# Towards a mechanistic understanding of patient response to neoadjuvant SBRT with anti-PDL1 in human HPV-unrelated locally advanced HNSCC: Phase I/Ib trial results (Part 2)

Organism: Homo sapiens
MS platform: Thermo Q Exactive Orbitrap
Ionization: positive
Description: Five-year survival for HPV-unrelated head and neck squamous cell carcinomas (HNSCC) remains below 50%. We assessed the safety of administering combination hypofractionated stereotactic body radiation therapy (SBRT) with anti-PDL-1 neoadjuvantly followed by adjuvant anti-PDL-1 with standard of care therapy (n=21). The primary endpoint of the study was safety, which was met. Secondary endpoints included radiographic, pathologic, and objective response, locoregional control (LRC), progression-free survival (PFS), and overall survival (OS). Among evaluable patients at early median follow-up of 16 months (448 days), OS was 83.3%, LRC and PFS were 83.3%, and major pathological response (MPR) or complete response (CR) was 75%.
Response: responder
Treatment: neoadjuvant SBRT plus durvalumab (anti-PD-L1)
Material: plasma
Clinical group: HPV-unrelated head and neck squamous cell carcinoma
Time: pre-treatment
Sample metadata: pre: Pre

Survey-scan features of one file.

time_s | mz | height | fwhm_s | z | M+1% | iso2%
224 | 145.979 | 4.2e4 | 4 | - | - | -
224 | 96.922 | 3.9e4 | 3 | - | - | -
224 | 107.967 | 3.7e4 | 3 | - | - | -
224 | 203.933 | 3.4e4 | 4 | - | - | -
224 | 148.935 | 3.2e4 | 3 | - | - | -
224 | 830.566 | 3.1e4 | 6 | 1 | 51 | -
224 | 104.107 | 2.8e4 | 3 | - | - | -
224 | 162.907 | 2.8e4 | 3 | - | - | -
224 | 725.556 | 2.6e4 | 6 | 1 | 48 | -
224 | 122.096 | 2.5e4 | 3 | - | - | -
224 | 218.920 | 2.5e4 | 3 | - | - | -
224 | 832.582 | 2.3e4 | 6 | 1 | 39 | -
224 | 206.894 | 2.3e4 | 3 | - | - | -
224 | 147.977 | 1.9e4 | 3 | - | - | -
224 | 136.112 | 1.9e4 | 3 | - | - | -
224 | 88.076 | 1.6e4 | 11 | - | - | -
224 | 232.896 | 1.6e4 | 2 | - | - | -
224 | 185.115 | 1.3e4 | 8 | - | - | -
224 | 194.118 | 1.3e4 | 4 | - | - | -
224 | 242.925 | 1.3e4 | 3 | - | - | -
224 | 231.928 | 1.3e4 | 5 | - | - | -
224 | 862.509 | 1.2e4 | 5 | 1 | 54 | -
224 | 98.919 | 1.2e4 | 3 | - | - | -
224 | 165.925 | 1.2e4 | 3 | - | - | -
224 | 294.939 | 1.0e4 | 3 | - | - | -
224 | 184.889 | 1.0e4 | 3 | - | - | -
224 | 199.990 | 1.0e4 | 4 | - | - | -
224 | 150.932 | 1.0e4 | 3 | - | - | -
224 | 872.538 | 9.6e3 | 3 | 1 | 43 | -
224 | 176.143 | 9.4e3 | 3 | - | - | -
224 | 838.509 | 7.9e3 | 6 | 1 | 54 | -
224 | 190.902 | 7.7e3 | 4 | - | - | -
224 | 848.537 | 7.6e3 | 4 | - | - | -
224 | 274.881 | 7.5e3 | 3 | - | - | -
224 | 866.540 | 7.4e3 | 5 | 1 | 45 | -
224 | 798.539 | 7.0e3 | 3 | - | - | -
224 | 796.524 | 6.9e3 | 4 | 1 | 55 | -
224 | 141.102 | 6.9e3 | 4 | - | - | -
224 | 165.113 | 6.7e3 | 5 | - | - | -
224 | 362.926 | 6.4e3 | 2 | - | - | -
224 | 160.996 | 6.3e3 | 4 | - | - | -
224 | 243.941 | 6.3e3 | 2 | - | - | -
224 | 65.019 | 6.2e3 | 5 | - | - | -
224 | 352.897 | 6.2e3 | 2 | - | - | -
224 | 123.941 | 6.1e3 | 3 | - | - | -
224 | 137.096 | 6.1e3 | 4 | - | - | -
224 | 316.848 | 6.0e3 | 3 | - | - | -
224 | 174.938 | 5.8e3 | 4 | - | - | -
224 | 835.665 | 5.8e3 | 6 | - | - | -
224 | 139.915 | 5.8e3 | 4 | - | - | -
224 | 108.081 | 5.8e3 | 3 | - | - | -
224 | 90.091 | 5.6e3 | 4 | - | - | -
224 | 858.597 | 5.3e3 | 6 | - | - | -
224 | 876.567 | 5.2e3 | 3 | 1 | 42 | -
224 | 250.177 | 4.9e3 | 6 | - | - | -
224 | 258.889 | 4.9e3 | 2 | - | - | -
224 | 824.555 | 4.8e3 | 6 | - | - | -
224 | 106.001 | 4.7e3 | 6 | - | - | -
224 | 850.553 | 4.7e3 | 2 | - | - | -
224 | 821.528 | 4.6e3 | 3 | 1 | 61 | -
224 | 586.308 | 4.6e3 | 3 | - | - | -
224 | 840.524 | 4.6e3 | 5 | - | - | -
224 | 833.650 | 4.4e3 | 6 | - | - | -
224 | 889.526 | 4.4e3 | 4 | 1 | 69 | -
224 | 788.554 | 4.3e3 | 5 | - | - | -
224 | 230.894 | 4.2e3 | 4 | - | - | -
224 | 793.552 | 4.2e3 | 2 | 2 | 96 | -
224 | 772.523 | 4.1e3 | 5 | - | - | -
224 | 189.962 | 4.0e3 | 4 | - | - | -
224 | 888.521 | 4.0e3 | 4 | - | - | -
224 | 266.849 | 3.9e3 | 2 | - | - | -
224 | 484.399 | 3.9e3 | 2 | - | - | -
224 | 746.509 | 3.9e3 | 7 | - | - | -
224 | 163.907 | 3.8e3 | 2 | - | - | -
224 | 164.143 | 3.8e3 | 2 | - | - | -
224 | 723.540 | 3.8e3 | 5 | - | - | -
224 | 816.586 | 3.7e3 | 6 | - | - | -
224 | 792.587 | 3.6e3 | 4 | - | - | -
224 | 184.133 | 3.6e3 | 2 | - | - | -
224 | 818.566 | 3.5e3 | 8 | - | - | -
224 | 178.881 | 3.5e3 | 3 | - | - | -
224 | 225.915 | 3.5e3 | 4 | - | - | -
224 | 456.368 | 3.4e3 | 2 | - | - | -
224 | 125.107 | 3.4e3 | 4 | - | - | -
224 | 174.128 | 3.4e3 | 7 | - | - | -
224 | 248.860 | 3.3e3 | 3 | - | - | -
224 | 856.581 | 3.3e3 | 5 | - | - | -
224 | 204.934 | 3.2e3 | 5 | - | - | -
224 | 252.876 | 3.1e3 | 3 | - | - | -
224 | 178.159 | 3.0e3 | 3 | - | - | -
224 | 142.123 | 2.9e3 | 4 | - | - | -
224 | 809.649 | 2.9e3 | 3 | - | - | -
224 | 880.477 | 2.8e3 | 4 | - | - | -
224 | 865.523 | 2.8e3 | 3 | - | - | -
224 | 154.880 | 2.8e3 | 3 | - | - | -
224 | 389.973 | 2.7e3 | 4 | - | - | -
224 | 844.526 | 2.7e3 | 4 | - | - | -
224 | 222.052 | 2.6e3 | 4 | - | - | -
224 | 920.468 | 2.6e3 | 4 | - | - | -
224 | 748.526 | 2.6e3 | 11 | - | - | -
224 | 171.186 | 2.6e3 | 3 | - | - | -
224 | 261.130 | 2.6e3 | 7 | - | - | -
224 | 113.107 | 1.9e3 | 3 | - | - | -
225 | 230.248 | 6.8e4 | 2 | 1 | 14 | -
225 | 304.299 | 6.7e4 | 2 | 1 | 20 | -
225 | 828.551 | 2.0e4 | 5 | 1 | 71 | -
225 | 194.154 | 1.6e4 | 5 | - | - | -
225 | 79.990 | 1.3e4 | 4 | - | - | -
225 | 173.201 | 1.2e4 | 3 | - | - | -
225 | 94.065 | 1.2e4 | 2 | - | - | -
225 | 834.598 | 9.6e3 | 7 | 1 | 46 | -
225 | 184.170 | 9.3e3 | 2 | - | - | -
225 | 227.154 | 7.5e3 | 2 | - | - | -
225 | 128.143 | 6.4e3 | 2 | - | - | -
225 | 354.285 | 5.7e3 | 6 | - | - | -
225 | 226.216 | 5.6e3 | 3 | - | - | -
225 | 790.571 | 4.8e3 | 3 | - | - | -
225 | 140.107 | 4.3e3 | 2 | - | - | -
225 | 576.280 | 4.2e3 | 3 | - | - | -
225 | 766.535 | 4.2e3 | 5 | - | - | -
225 | 807.068 | 4.0e3 | 7 | - | - | -
225 | 792.550 | 3.4e3 | 3 | - | - | -
225 | 751.573 | 2.8e3 | 4 | - | - | -
225 | 745.557 | 2.7e3 | 9 | - | - | -
225 | 791.538 | 2.1e3 | 4 | - | - | -
225 | 145.170 | 7.5e4 | 2 | - | - | -
225 | 100.112 | 4.4e4 | 2 | - | - | -
225 | 332.331 | 3.7e4 | 2 | 1 | 22 | -
225 | 140.068 | 3.3e4 | 2 | - | - | -
225 | 258.279 | 2.4e4 | 2 | - | - | -
225 | 284.331 | 1.9e4 | 3 | - | - | -
225 | 256.299 | 1.1e4 | 2 | - | - | -
225 | 326.378 | 7.4e3 | 2 | - | - | -
225 | 807.633 | 3.5e3 | 6 | - | - | -
225 | 820.581 | 3.0e3 | 9 | - | - | -
226 | 519.324 | 1.6e4 | 3 | - | - | -
227 | 114.558 | 1.3e5 | 3 | - | - | -
227 | 423.251 | 5.2e4 | 2 | - | - | -
227 | 345.919 | 4.6e4 | 2 | - | - | -
227 | 169.046 | 3.4e4 | 2 | - | - | -
228 | 94.545 | 3.1e5 | 3 | - | - | -
228 | 204.020 | 2.4e5 | 2 | - | - | -
228 | 341.923 | 2.2e5 | 3 | - | - | -
228 | 104.030 | 2.2e5 | 2 | - | - | -
228 | 94.547 | 2.0e5 | 5 | - | - | -
228 | 343.924 | 1.9e5 | 3 | - | - | -
228 | 814.684 | 1.7e5 | 2 | - | - | -
228 | 401.762 | 1.6e5 | 4 | - | - | -
228 | 104.008 | 1.5e5 | 5 | - | - | -
228 | 811.668 | 1.5e5 | 3 | 1 | 63 | -
228 | 313.928 | 1.3e5 | 4 | - | - | -
228 | 103.011 | 1.3e5 | 6 | - | - | -
228 | 92.006 | 1.2e5 | 5 | - | - | -
228 | 330.915 | 1.1e5 | 4 | - | - | -
228 | 187.007 | 1.1e5 | 8 | - | - | -
228 | 223.014 | 1.0e5 | 5 | - | - | -
228 | 203.022 | 3.4e5 | 3 | - | - | -
228 | 164.981 | 3.4e5 | 9 | - | - | -
228 | 808.584 | 3.3e5 | 2 | 1 | 46 | -
228 | 185.007 | 3.3e5 | 8 | - | - | -
228 | 184.946 | 3.3e5 | 5 | - | - | -
228 | 133.993 | 3.2e5 | 18 | - | - | -
228 | 354.931 | 3.1e5 | 2 | - | - | -
228 | 806.569 | 3.1e5 | 2 | 1 | 72 | -
228 | 400.763 | 3.0e5 | 2 | 2 | 49 | -
228 | 297.146 | 3.0e5 | 3 | 2 | 45 | -
228 | 810.599 | 2.9e5 | 4 | 1 | 56 | -
228 | 142.983 | 2.8e5 | 6 | - | - | -
228 | 145.981 | 2.7e5 | 6 | - | - | -
228 | 221.994 | 2.6e5 | 6 | - | - | -
228 | 208.039 | 2.6e5 | 3 | - | - | -
228 | 82.537 | 2.5e5 | 11 | - | - | -
228 | 182.962 | 2.5e5 | 8 | - | - | -
228 | 317.659 | 2.3e5 | 2 | - | - | -
228 | 184.073 | 2.3e5 | 3 | - | - | -
228 | 288.633 | 2.3e5 | 2 | - | - | -
228 | 343.285 | 2.2e5 | 4 | 2 | 55 | -
228 | 161.995 | 2.1e5 | 3 | - | - | -
228 | 380.255 | 2.1e5 | 5 | - | - | -
228 | 167.986 | 2.0e5 | 2 | - | - | -
228 | 482.324 | 2.0e5 | 3 | - | - | -
228 | 813.682 | 2.0e5 | 3 | - | - | -
228 | 288.640 | 1.9e5 | 4 | - | - | -
228 | 100.956 | 1.9e5 | 11 | - | - | -
228 | 240.099 | 1.9e5 | 2 | - | - | -
228 | 180.044 | 1.8e5 | 3 | - | - | -
228 | 122.964 | 1.5e5 | 3 | - | - | -
228 | 546.354 | 1.5e5 | 4 | - | - | -
228 | 731.605 | 1.5e5 | 2 | - | - | -
228 | 203.971 | 1.5e5 | 10 | - | - | -
228 | 179.991 | 1.4e5 | 17 | - | - | -
228 | 701.558 | 1.4e5 | 3 | - | - | -
228 | 729.589 | 1.3e5 | 2 | - | - | -
228 | 125.956 | 1.2e5 | 4 | - | - | -
228 | 421.265 | 1.2e5 | 6 | - | - | -
228 | 73.532 | 1.2e5 | 2 | - | - | -
228 | 104.955 | 1.1e5 | 4 | - | - | -
228 | 544.338 | 1.1e5 | 4 | - | - | -
228 | 186.943 | 1.1e5 | 10 | - | - | -
228 | 189.489 | 1.1e5 | 2 | - | - | -
